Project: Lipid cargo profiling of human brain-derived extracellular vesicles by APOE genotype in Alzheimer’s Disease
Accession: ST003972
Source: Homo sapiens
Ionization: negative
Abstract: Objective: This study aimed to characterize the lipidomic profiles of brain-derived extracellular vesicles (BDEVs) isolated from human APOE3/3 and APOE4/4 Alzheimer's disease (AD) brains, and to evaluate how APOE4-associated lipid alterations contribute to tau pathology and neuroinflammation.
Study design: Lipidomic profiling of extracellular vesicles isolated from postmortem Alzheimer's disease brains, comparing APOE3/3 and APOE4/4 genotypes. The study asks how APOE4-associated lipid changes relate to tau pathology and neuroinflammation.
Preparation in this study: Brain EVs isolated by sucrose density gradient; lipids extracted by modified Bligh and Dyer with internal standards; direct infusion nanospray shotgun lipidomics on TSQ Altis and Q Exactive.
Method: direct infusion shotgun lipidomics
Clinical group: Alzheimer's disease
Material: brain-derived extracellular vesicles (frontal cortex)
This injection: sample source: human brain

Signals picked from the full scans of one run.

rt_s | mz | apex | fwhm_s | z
189 | 990.927 | 5.2e4 | 5 | -
189 | 828.505 | 3.9e4 | 4 | -
189 | 850.638 | 7.1e4 | 7 | -
189 | 849.663 | 6.8e4 | 25 | -
189 | 873.681 | 6.6e4 | 5 | -
189 | 765.530 | 5.8e4 | 3 | -
189 | 694.476 | 5.7e4 | 4 | -
189 | 643.556 | 5.7e4 | 4 | -
189 | 756.557 | 4.4e4 | 8 | -
190 | 762.508 | 6.9e4 | 12 | -
190 | 678.364 | 6.8e4 | 12 | -
190 | 697.611 | 5.0e4 | 4 | -
190 | 589.499 | 4.9e4 | 5 | -
190 | 655.565 | 4.7e4 | 5 | -
190 | 827.565 | 6.7e4 | 9 | -
190 | 678.400 | 6.7e4 | 4 | -
190 | 883.519 | 6.5e4 | 3 | -
190 | 698.975 | 6.4e4 | 4 | -
190 | 826.564 | 6.3e4 | 3 | -
190 | 817.506 | 6.1e4 | 9 | -
190 | 728.526 | 5.6e4 | 12 | -
190 | 656.513 | 5.3e4 | 4 | -
190 | 904.952 | 4.9e4 | 4 | -
190 | 741.944 | 4.7e4 | 3 | -
194 | 658.952 | 7.8e4 | 3 | -
194 | 608.322 | 7.1e4 | 3 | -
194 | 736.507 | 6.4e4 | 3 | -
194 | 846.531 | 5.4e4 | 4 | -
194 | 610.959 | 5.2e4 | 5 | -
194 | 674.369 | 5.1e4 | 3 | -
194 | 883.519 | 5.0e4 | 3 | -
194 | 811.571 | 4.9e4 | 4 | -
195 | 893.540 | 7.7e4 | 3 | -
195 | 667.946 | 7.6e4 | 3 | -
195 | 780.953 | 4.4e4 | 4 | -
195 | 886.945 | 3.9e4 | 5 | -
195 | 858.626 | 3.5e4 | 5 | -
195 | 868.537 | 6.6e4 | 4 | -
195 | 760.553 | 6.2e4 | 4 | -
195 | 787.857 | 5.8e4 | 3 | -
195 | 797.568 | 5.7e4 | 4 | -
195 | 556.968 | 5.4e4 | 4 | -
195 | 551.957 | 5.1e4 | 4 | -
195 | 844.949 | 4.9e4 | 3 | -
195 | 659.521 | 4.4e4 | 10 | -
195 | 658.574 | 4.3e4 | 4 | -
195 | 563.336 | 4.0e4 | 3 | -
198 | 668.577 | 4.6e4 | 5 | -
199 | 794.570 | 7.7e4 | 7 | -
199 | 806.550 | 7.6e4 | 35 | -
199 | 743.544 | 7.2e4 | 17 | -
199 | 812.511 | 7.0e4 | 17 | -
199 | 842.629 | 6.5e4 | 18 | -
199 | 681.505 | 6.2e4 | 8 | -
199 | 873.680 | 6.1e4 | 4 | -
199 | 973.787 | 5.8e4 | 5 | -
199 | 838.597 | 5.8e4 | 8 | -
199 | 703.522 | 5.0e4 | 8 | -
199 | 594.964 | 4.9e4 | 12 | -
199 | 810.495 | 4.9e4 | 4 | -
199 | 745.560 | 7.7e4 | 4 | -
199 | 686.955 | 7.7e4 | 8 | -
199 | 807.504 | 7.2e4 | 5 | -
199 | 826.560 | 7.1e4 | 7 | -
199 | 870.552 | 7.0e4 | 22 | -
199 | 618.968 | 6.9e4 | 14 | -
199 | 956.926 | 6.9e4 | 17 | -
199 | 840.536 | 6.7e4 | 10 | -
199 | 559.288 | 6.6e4 | 9 | -
199 | 636.958 | 6.5e4 | 7 | -
199 | 853.849 | 6.4e4 | 11 | -
199 | 793.440 | 6.4e4 | 7 | -
199 | 851.529 | 6.3e4 | 13 | -
199 | 717.943 | 6.3e4 | 4 | -
199 | 901.629 | 6.0e4 | 10 | -
199 | 620.947 | 5.7e4 | 4 | -
199 | 965.563 | 5.7e4 | 8 | -
199 | 736.952 | 5.4e4 | 9 | -
199 | 842.521 | 4.9e4 | 4 | -
200 | 811.571 | 7.3e4 | 10 | -
200 | 686.859 | 6.6e4 | 36 | -
200 | 586.961 | 6.5e4 | 8 | -
200 | 752.851 | 6.5e4 | 37 | -
200 | 577.457 | 6.4e4 | 14 | -
200 | 694.476 | 6.2e4 | 8 | -
200 | 794.952 | 6.0e4 | 12 | -
200 | 739.536 | 5.9e4 | 10 | -
200 | 742.499 | 5.7e4 | 15 | -
200 | 560.962 | 5.7e4 | 14 | -
200 | 780.534 | 5.5e4 | 7 | -
200 | 830.520 | 5.4e4 | 8 | -
200 | 578.276 | 4.4e4 | 5 | -
200 | 560.592 | 7.7e4 | 6 | -
200 | 787.857 | 5.7e4 | 5 | -
200 | 676.385 | 5.4e4 | 14 | -
200 | 940.832 | 4.7e4 | 6 | -
200 | 930.502 | 4.6e4 | 10 | -
201 | 568.971 | 6.9e4 | 7 | -
201 | 726.442 | 6.4e4 | 9 | -
201 | 804.957 | 5.6e4 | 15 | -
202 | 551.957 | 6.2e4 | 13 | -
202 | 643.556 | 5.9e4 | 9 | -
202 | 827.522 | 5.9e4 | 5 | -
202 | 682.396 | 5.5e4 | 10 | -
202 | 806.573 | 4.9e4 | 3 | -
202 | 849.663 | 4.7e4 | 3 | -
202 | 896.567 | 4.7e4 | 7 | -
203 | 698.473 | 7.7e4 | 4 | 1
203 | 672.957 | 6.8e4 | 5 | -
203 | 604.952 | 6.4e4 | 7 | -
203 | 758.936 | 6.1e4 | 5 | -
203 | 627.477 | 5.8e4 | 15 | -
203 | 736.488 | 5.8e4 | 4 | -
204 | 592.363 | 6.8e4 | 4 | -
204 | 648.353 | 5.8e4 | 7 | -
204 | 700.487 | 5.7e4 | 10 | -
204 | 627.454 | 5.6e4 | 3 | -
204 | 883.519 | 5.3e4 | 4 | -
204 | 890.935 | 7.7e4 | 15 | -
205 | 845.538 | 6.0e4 | 8 | -
205 | 708.940 | 5.6e4 | 4 | -
206 | 988.847 | 5.5e4 | 21 | -
206 | 594.381 | 5.2e4 | 4 | -
206 | 694.476 | 5.1e4 | 3 | -
206 | 838.597 | 6.8e4 | 6 | -
206 | 904.952 | 4.5e4 | 10 | -
206 | 700.941 | 4.5e4 | 4 | -
206 | 894.627 | 4.1e4 | 2 | -
207 | 728.526 | 6.3e4 | 3 | -
207 | 760.444 | 6.1e4 | 16 | -
207 | 875.614 | 4.7e4 | 3 | -
207 | 730.956 | 4.6e4 | 5 | -
207 | 762.508 | 4.1e4 | 4 | -
208 | 622.959 | 6.6e4 | 26 | -
208 | 788.946 | 5.2e4 | 4 | -
208 | 818.956 | 4.5e4 | 4 | -
208 | 800.510 | 7.0e4 | 16 | -
208 | 868.537 | 6.6e4 | 15 | -
208 | 807.504 | 6.6e4 | 7 | -
208 | 745.560 | 6.4e4 | 10 | -
208 | 752.947 | 5.5e4 | 6 | -
208 | 780.534 | 5.5e4 | 8 | -
208 | 840.536 | 5.2e4 | 10 | -
209 | 902.546 | 6.8e4 | 16 | -
209 | 865.505 | 6.4e4 | 5 | -
209 | 856.501 | 6.4e4 | 4 | -
209 | 559.288 | 6.3e4 | 7 | -
209 | 755.544 | 6.2e4 | 6 | -
209 | 608.322 | 6.2e4 | 12 | -
209 | 805.523 | 5.8e4 | 3 | -
209 | 858.626 | 5.7e4 | 13 | -
209 | 675.272 | 5.7e4 | 3 | -
209 | 757.504 | 5.5e4 | 8 | -
209 | 810.494 | 4.4e4 | 4 | -
209 | 778.518 | 4.8e4 | 4 | -
211 | 699.480 | 7.0e4 | 14 | -
211 | 756.939 | 6.7e4 | 19 | -
211 | 850.638 | 6.5e4 | 22 | -
211 | 758.937 | 5.5e4 | 3 | -
211 | 672.957 | 5.4e4 | 2 | -
211 | 694.958 | 5.0e4 | 4 | -
212 | 826.561 | 7.3e4 | 16 | -
212 | 990.927 | 5.5e4 | 10 | -
212 | 650.945 | 4.7e4 | 4 | -
213 | 924.934 | 5.0e4 | 10 | -
214 | 854.937 | 7.6e4 | 17 | -
214 | 739.535 | 7.0e4 | 6 | -
214 | 668.577 | 6.6e4 | 15 | -
214 | 736.953 | 6.3e4 | 9 | -
214 | 568.971 | 5.6e4 | 17 | -
214 | 728.526 | 5.4e4 | 5 | -
214 | 779.545 | 4.4e4 | 5 | -
214 | 586.962 | 7.4e4 | 24 | -
214 | 636.958 | 7.4e4 | 19 | -
214 | 863.641 | 7.2e4 | 6 | -
214 | 811.571 | 7.0e4 | 4 | -
214 | 741.506 | 7.0e4 | 20 | -
214 | 638.954 | 6.9e4 | 13 | -
214 | 618.968 | 6.7e4 | 15 | -
214 | 852.506 | 6.2e4 | 12 | -
214 | 778.519 | 6.2e4 | 4 | -
214 | 780.571 | 5.8e4 | 12 | -
214 | 902.937 | 5.6e4 | 4 | -
214 | 656.513 | 4.7e4 | 7 | -
214 | 943.807 | 4.5e4 | 4 | -
214 | 817.506 | 4.4e4 | 3 | -
215 | 752.562 | 6.8e4 | 9 | -
215 | 762.508 | 6.4e4 | 6 | -
215 | 718.962 | 4.4e4 | 6 | -
215 | 688.951 | 7.0e4 | 19 | -
215 | 793.440 | 6.8e4 | 28 | -
215 | 891.929 | 5.2e4 | 4 | -
215 | 940.833 | 4.3e4 | 4 | -
215 | 734.958 | 4.1e4 | 4 | -
215 | 566.955 | 3.7e4 | 4 | -
216 | 804.542 | 7.8e4 | 6 | -
216 | 746.515 | 5.4e4 | 5 | -
216 | 874.935 | 4.0e4 | 2 | -
216 | 637.357 | 3.9e4 | 5 | -
216 | 926.430 | 6.9e4 | 8 | -
